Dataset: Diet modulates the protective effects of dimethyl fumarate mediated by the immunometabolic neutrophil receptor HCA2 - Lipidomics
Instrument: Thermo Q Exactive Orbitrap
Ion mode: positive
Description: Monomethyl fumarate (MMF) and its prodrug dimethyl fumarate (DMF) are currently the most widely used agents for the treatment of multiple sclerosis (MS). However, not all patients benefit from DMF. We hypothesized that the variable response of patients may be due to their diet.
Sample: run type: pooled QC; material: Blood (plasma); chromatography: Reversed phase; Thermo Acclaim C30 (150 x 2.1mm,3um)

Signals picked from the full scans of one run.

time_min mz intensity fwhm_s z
1.18 796.801 4.2e6 7 -
1.20 584.351 4.3e6 17 -
1.20 1150.668 3.9e6 16 1
1.20 498.305 3.8e6 12 -
1.20 551.665 2.9e6 12 -
1.20 752.943 2.9e6 12 -
1.20 736.425 2.2e6 15 -
1.20 796.969 1.6e6 17 -
1.23 761.959 4.1e6 15 -
1.23 602.685 3.9e6 8 -
1.23 707.914 3.5e6 12 2
1.23 543.983 3.5e6 12 -
1.23 481.258 3.5e6 11 -
1.23 588.344 3.4e6 7 -
1.23 514.634 3.4e6 8 -
1.23 893.035 3.3e6 18 -
1.23 849.510 3.2e6 18 -
1.23 914.547 2.8e6 18 -
1.23 559.328 2.8e6 11 -
1.23 815.949 2.6e6 14 -
1.23 1239.723 2.2e6 12 -
1.23 780.451 2.2e6 12 -
1.23 522.315 2.1e6 15 -
1.23 871.523 2.0e6 14 -
1.23 549.642 1.8e6 11 -
1.23 541.258 1.3e6 11 -
1.27 919.501 4.4e6 11 2
1.27 972.017 4.2e6 11 -
1.27 437.232 4.1e6 8 -
1.27 872.997 3.8e6 14 2
1.27 949.502 3.7e6 8 2
1.27 941.514 3.5e6 11 2
1.27 573.670 3.5e6 14 -
1.27 829.433 3.4e6 11 -
1.27 837.962 2.9e6 14 -
1.27 935.977 2.9e6 12 -
1.27 880.985 2.8e6 14 2
1.27 754.419 2.3e6 10 -
1.27 868.503 2.3e6 18 -
1.27 785.410 2.2e6 8 -
1.27 895.011 2.1e6 11 -
1.27 603.019 2.0e6 8 -
1.27 639.345 1.8e6 12 -
1.27 762.405 1.6e6 14 -
1.27 492.964 1.1e6 17 -
1.30 608.842 5.0e6 11 -
1.30 891.449 4.9e6 12 2
1.30 1375.755 4.5e6 14 1
1.30 1391.728 4.3e6 9 -
1.30 1435.753 4.3e6 9 1
1.30 1111.599 3.9e6 11 -
1.30 1463.806 3.9e6 14 1
1.30 261.129 3.9e6 9 -
1.30 1420.783 3.9e6 12 -
1.30 660.855 3.8e6 11 2
1.30 850.985 3.7e6 14 2
1.30 1127.574 3.5e6 9 -
1.30 1507.831 3.2e6 11 -
1.30 1216.629 3.0e6 7 -
1.30 1479.777 3.0e6 9 -
1.30 1083.546 2.9e6 7 -
1.30 393.206 2.7e6 11 -
1.30 732.407 2.3e6 14 -
1.30 578.659 2.3e6 14 3
1.30 993.528 2.2e6 14 -
1.30 1551.856 2.2e6 14 -
1.30 873.461 2.0e6 11 -
1.30 593.334 1.4e6 14 3
1.30 721.916 1.2e6 15 -
1.34 305.154 4.3e6 12 -
1.34 836.958 3.3e6 16 -
1.34 751.942 3.2e6 14 -
1.34 1419.781 2.6e6 14 -
1.34 1067.572 2.1e6 14 -
1.38 285.103 4.9e6 12 -
1.38 858.971 3.6e6 16 2
1.38 353.033 2.9e6 8 -
1.38 413.134 2.1e6 8 -
1.38 584.853 1.8e6 8 -
1.38 375.004 1.7e6 8 -
1.38 441.242 1.5e6 8 -
1.38 1062.619 1.4e6 8 -
1.38 375.015 1.4e6 8 -
1.43 623.130 1.7e6 11 -
1.43 629.148 1.3e6 19 -
1.43 795.968 1.2e6 8 -
1.43 645.113 1.0e6 11 -
1.43 400.112 1.0e6 8 -
1.43 689.079 9.3e5 15 -
1.43 329.133 8.5e5 8 -
1.43 372.068 8.4e5 11 -
1.43 375.207 6.3e5 11 -
1.43 683.063 5.7e5 11 -
1.47 346.007 1.8e6 22 -
1.47 302.017 1.7e6 25 -
1.47 329.092 1.6e6 8 -
1.47 266.170 1.0e6 8 -
1.47 676.042 5.3e5 11 -
1.47 307.150 3.7e5 11 -
1.53 427.263 3.5e6 15 1
1.53 331.051 2.7e6 17 -
1.53 467.269 1.7e6 15 1
1.53 443.237 9.4e5 13 1
1.53 334.119 6.3e5 8 -
1.53 471.184 5.7e5 11 -
1.53 250.176 4.2e5 10 -
1.53 1003.150 2.8e5 15 -
1.53 497.146 2.3e5 12 -
1.56 321.240 1.8e6 10 1
1.56 512.331 1.4e6 9 1
1.56 504.168 1.1e6 10 1
1.56 279.091 1.1e6 9 -
1.56 490.193 9.0e5 12 -
1.56 501.285 6.9e5 9 -
1.56 492.190 4.2e5 12 -
1.56 387.271 3.2e5 10 -
1.56 536.331 2.8e5 12 -
1.56 1034.081 2.6e5 22 -
1.56 1326.167 1.8e5 19 -
1.56 1333.184 1.7e5 16 -
1.61 302.147 1.9e6 10 1
1.61 289.105 1.6e6 10 1
1.61 389.155 1.2e6 14 1
1.61 350.147 1.1e6 9 1
1.61 353.227 9.5e5 15 1
1.61 335.146 8.1e5 10 -
1.61 405.128 5.8e5 10 -
1.61 727.029 2.7e5 19 -
1.61 363.177 2.4e5 10 -
1.61 534.314 2.1e5 10 -
1.61 500.176 1.7e5 9 -
1.61 943.217 1.7e5 15 -
1.61 348.068 1.2e5 18 -
1.64 996.130 3.8e5 31 1
1.64 698.025 3.5e5 46 -
1.64 1012.097 3.2e5 21 1
1.64 369.201 2.9e5 15 -
1.64 1028.063 2.1e5 23 -
1.64 552.326 2.1e5 12 -
1.64 771.480 2.0e5 18 -
1.64 1341.128 1.6e5 26 -
1.64 518.321 1.5e5 11 -
1.64 754.475 1.2e5 23 -
1.68 584.192 8.9e5 13 1
1.68 582.195 7.9e5 13 1
1.68 264.194 5.2e5 7 -
1.68 974.148 5.1e5 21 -
1.68 538.347 4.1e5 10 1
1.68 1018.112 3.2e5 27 -
1.68 720.009 3.1e5 40 1
1.68 333.165 3.0e5 10 -
1.68 560.331 2.7e5 19 -
1.68 349.138 2.5e5 10 -
1.68 959.184 2.4e5 18 -
1.68 439.274 2.3e5 12 -
1.68 952.165 2.0e5 23 -
1.68 295.071 2.0e5 10 -
1.68 1310.198 1.9e5 8 -
1.68 1040.092 1.9e5 11 -
1.68 349.162 1.5e5 11 -
1.68 415.208 1.4e5 9 -
1.68 1304.184 1.3e5 18 -
1.68 1319.144 1.3e5 11 -
1.68 739.339 1.2e5 9 -
1.68 1332.176 1.2e5 17 -
1.70 316.163 1.6e6 10 1
1.70 301.096 2.5e5 10 -
1.70 726.023 2.4e5 50 -
1.70 703.292 2.4e5 14 1
1.70 1348.153 2.0e5 10 -
1.70 583.251 1.8e5 12 -
1.70 419.237 1.7e5 8 -
1.70 299.181 1.7e5 14 -
1.70 930.184 1.6e5 8 -
1.70 761.322 1.6e5 12 -
1.70 552.230 1.5e5 14 -
1.70 1289.222 1.5e5 16 -
1.70 537.334 1.2e5 15 -
1.70 685.066 1.1e5 21 -
1.73 303.120 3.3e5 14 -
1.73 403.170 1.9e5 11 -
1.73 435.211 1.6e5 11 -
1.73 1364.114 1.5e5 18 -
1.73 641.256 1.3e5 14 -
1.73 584.330 1.2e5 10 -
1.75 344.277 7.3e5 10 1
1.75 409.253 5.7e5 10 1
1.75 343.293 5.7e5 10 1
1.75 704.041 4.7e5 44 -
1.75 425.227 3.8e5 10 1
1.75 337.102 2.1e5 7 -
1.75 542.320 2.0e5 7 -
1.75 1056.060 1.8e5 24 1
1.75 1027.060 1.8e5 37 -
1.75 363.171 1.6e5 4 -
1.75 725.274 1.4e5 14 -
1.75 645.287 1.3e5 18 -
1.77 682.060 3.7e5 48 -
1.77 358.198 3.6e5 9 -
1.77 379.128 2.7e5 9 -
1.77 741.990 1.8e5 51 -
1.77 351.010 1.4e5 28 -
1.77 699.029 1.4e5 30 -
1.77 365.275 1.2e5 9 -
1.79 462.255 7.9e5 13 1
1.79 676.195 3.5e5 12 -
1.79 422.263 2.4e5 9 -
1.79 478.230 2.3e5 12 1
1.79 753.470 2.2e5 25 -
1.79 636.160 2.2e5 10 1
1.79 678.192 2.2e5 10 -
1.79 635.154 2.0e5 10 -
1.79 480.209 1.9e5 10 1
1.79 411.269 1.3e5 15 -
1.82 674.198 3.0e5 12 1
1.82 687.297 1.5e5 16 1
1.84 540.362 2.6e5 10 1
1.87 453.192 3.0e5 10 1
1.87 1049.041 1.6e5 40 1
1.87 399.147 1.5e5 12 -
1.89 655.272 3.4e5 21 -
1.89 370.292 3.0e5 12 1
1.89 466.289 2.3e5 13 1
1.89 337.232 1.4e5 12 -
1.89 492.209 1.2e5 24 -
1.92 1005.077 1.2e5 33 -
1.94 415.202 2.2e5 9 1
1.94 768.197 1.3e5 14 1
1.97 335.217 8.2e5 10 1
1.97 351.190 3.2e5 10 1
1.97 484.251 2.0e5 10 1
1.97 295.225 1.7e5 12 -
1.97 679.435 1.6e5 23 -
1.97 277.214 1.3e5 12 -
1.97 489.206 1.2e5 13 -
1.97 413.284 1.2e5 13 -
1.97 323.157 1.1e5 9 -
1.99 439.275 1.4e6 10 -
2.02 347.015 2.4e5 51 -
2.04 735.978 1.6e5 39 -
2.04 478.318 1.4e5 14 1
2.08 748.005 1.2e5 42 -
2.08 321.240 1.2e5 10 -
2.11 492.306 3.6e5 21 -
2.11 305.245 2.0e5 11 1
2.13 763.972 1.2e5 44 1
2.15 566.321 5.7e5 12 1
2.15 564.303 4.4e5 13 1
2.15 536.331 1.2e5 19 1
2.18 542.321 3.1e6 12 1
2.18 455.270 1.3e6 9 1
2.18 756.952 2.1e5 34 1
2.18 454.171 1.3e5 18 -
2.20 372.308 7.9e5 11 1
2.20 394.329 3.5e5 13 1
2.20 371.324 2.3e5 10 -
2.20 269.200 1.2e5 9 -
2.23 318.238 2.3e5 19 -
2.23 268.262 1.2e5 10 -
2.26 383.202 4.5e5 10 1
2.26 556.277 2.0e5 15 -
2.26 457.958 1.4e5 23 -
2.29 481.230 4.4e5 12 1
2.29 739.492 3.8e5 14 1
2.29 734.971 2.0e5 37 -
2.29 902.552 1.6e5 10 -
2.29 767.485 1.2e5 13 -
2.31 490.288 3.6e6 11 1
2.31 540.303 1.3e6 14 1
2.31 450.295 8.2e5 11 1
2.31 431.214 7.9e5 11 1
2.31 506.261 5.1e5 11 -
2.31 389.970 4.2e5 44 -
2.31 500.310 3.2e5 12 1
2.31 835.288 2.2e5 13 -
2.31 947.588 2.1e5 9 -
2.31 857.270 1.5e5 8 -
2.31 935.824 1.5e5 10 -
2.31 689.936 1.3e5 9 -
2.31 891.549 1.3e5 8 -
2.35 398.324 4.3e5 12 1
2.35 471.265 3.8e5 10 -
2.35 957.589 2.8e5 8 1
2.35 506.321 2.5e5 11 -
2.35 411.091 2.5e5 8 -
2.35 621.300 1.7e5 10 -
2.35 603.289 1.6e5 7 -
2.35 299.060 1.6e5 10 -
2.35 723.458 1.1e5 14 -
2.37 1057.616 2.7e5 6 -
2.37 825.849 2.4e5 5 -
2.37 903.560 1.9e5 12 -
2.37 766.982 1.8e5 11 -
2.40 532.277 8.1e5 12 1
2.40 854.531 3.3e5 8 -
2.40 936.579 2.0e5 8 -
2.42 516.303 4.7e6 14 1
2.42 531.245 1.6e6 14 -
2.42 457.229 1.6e6 12 1
2.42 606.292 1.4e6 12 1
2.42 1083.632 7.3e5 7 1
2.42 1033.618 3.7e5 7 -
2.46 476.311 1.5e6 10 1
2.46 987.635 1.0e6 9 -
2.46 448.339 5.1e5 10 -
2.46 723.204 3.7e5 10 -
2.48 1013.651 4.5e6 13 1
2.48 1035.633 3.8e6 10 1
2.48 1133.648 3.3e6 12 1
2.48 1059.632 2.2e6 12 1
2.48 550.325 1.3e6 12 -
2.48 424.340 1.0e6 10 -
2.48 1125.617 5.6e5 10 -
2.48 744.969 4.1e5 9 -
2.51 1037.650 3.6e6 10 1
2.51 512.332 3.4e6 10 1
2.51 582.292 3.1e6 17 1
2.51 889.334 7.9e5 13 -
2.51 534.314 4.4e5 10 -
2.54 507.245 4.6e6 16 1
2.54 911.318 9.6e5 12 -
2.59 1101.617 1.3e6 15 1
2.59 802.987 7.9e5 13 -
2.59 914.820 5.9e5 16 -
2.63 1604.975 2.0e6 11 1
2.63 502.289 1.3e6 14 -
2.63 1073.647 1.2e6 11 2
2.63 869.541 1.1e6 21 -
2.63 913.567 8.9e5 21 -
2.63 1153.634 8.5e5 15 -
2.63 361.271 7.8e5 13 -
2.63 883.883 6.7e5 28 3
2.66 1580.976 4.1e6 8 1
2.66 1077.621 2.7e6 14 1
2.66 1062.149 2.4e6 8 1
2.66 1001.651 2.2e6 14 1
2.66 865.337 1.4e6 14 1
2.66 337.271 1.3e6 11 -
2.66 1090.678 8.1e5 23 -
2.70 520.304 3.7e6 11 -
2.70 1023.632 1.7e6 16 -
2.70 1129.635 1.4e6 14 1
2.70 801.982 1.2e6 14 -
2.70 789.497 9.8e5 8 -
2.72 887.319 2.1e6 21 1
2.72 478.290 1.4e6 10 -
2.72 909.300 1.2e6 21 -
2.72 610.305 1.2e6 21 -
2.72 298.344 1.1e6 9 -
2.72 399.207 8.2e5 8 -
2.72 504.302 7.2e5 12 -
2.72 536.294 6.7e5 14 -
2.72 579.384 4.4e5 8 -
2.77 767.151 3.4e5 19 -
2.81 755.976 6.5e5 27 -
2.81 840.190 3.9e5 13 -
2.81 903.559 2.5e5 15 -
2.83 508.336 3.3e6 15 1
2.83 515.380 5.9e5 10 -
2.83 745.722 5.3e5 15 -
2.83 811.258 4.1e5 15 -
2.83 723.961 3.9e5 13 -
2.83 389.970 3.6e5 15 -
2.83 833.523 3.2e5 18 2
2.83 657.167 2.3e5 8 -
2.83 323.999 2.1e5 10 -
2.86 1037.647 2.0e6 10 -
2.86 530.318 5.2e5 12 1
2.86 789.747 4.9e5 15 -
2.86 346.007 3.6e5 19 -
2.86 738.467 3.3e5 18 -
2.86 876.216 2.7e5 13 -
2.86 600.725 2.6e5 13 -
2.90 400.339 1.7e6 11 1
2.90 943.924 1.5e6 30 -
2.90 973.275 9.6e5 24 -
2.90 800.252 7.5e5 18 2
2.90 822.516 6.0e5 22 -
2.90 945.268 5.6e5 13 -
2.90 1001.956 4.4e5 15 -
2.90 1113.677 4.2e5 18 -
2.90 724.214 4.2e5 13 -
2.90 703.119 4.0e5 11 3
2.90 886.902 3.9e5 11 -
2.90 812.011 3.2e5 10 -
2.90 702.453 3.1e5 12 -
2.90 1016.966 2.8e5 10 -
2.90 660.097 2.6e5 11 -
2.90 636.320 2.2e5 9 -
2.90 938.250 2.0e5 12 -
2.93 592.333 5.1e6 13 1
2.93 509.260 1.6e6 15 -
2.93 745.220 1.1e6 15 -
2.93 528.341 1.0e6 20 -
2.93 972.606 1.0e6 20 3
2.93 756.477 1.0e6 21 1
2.93 777.988 9.3e5 13 -
2.93 533.260 8.3e5 11 -
2.93 584.307 8.1e5 10 1
2.93 878.880 7.0e5 15 -
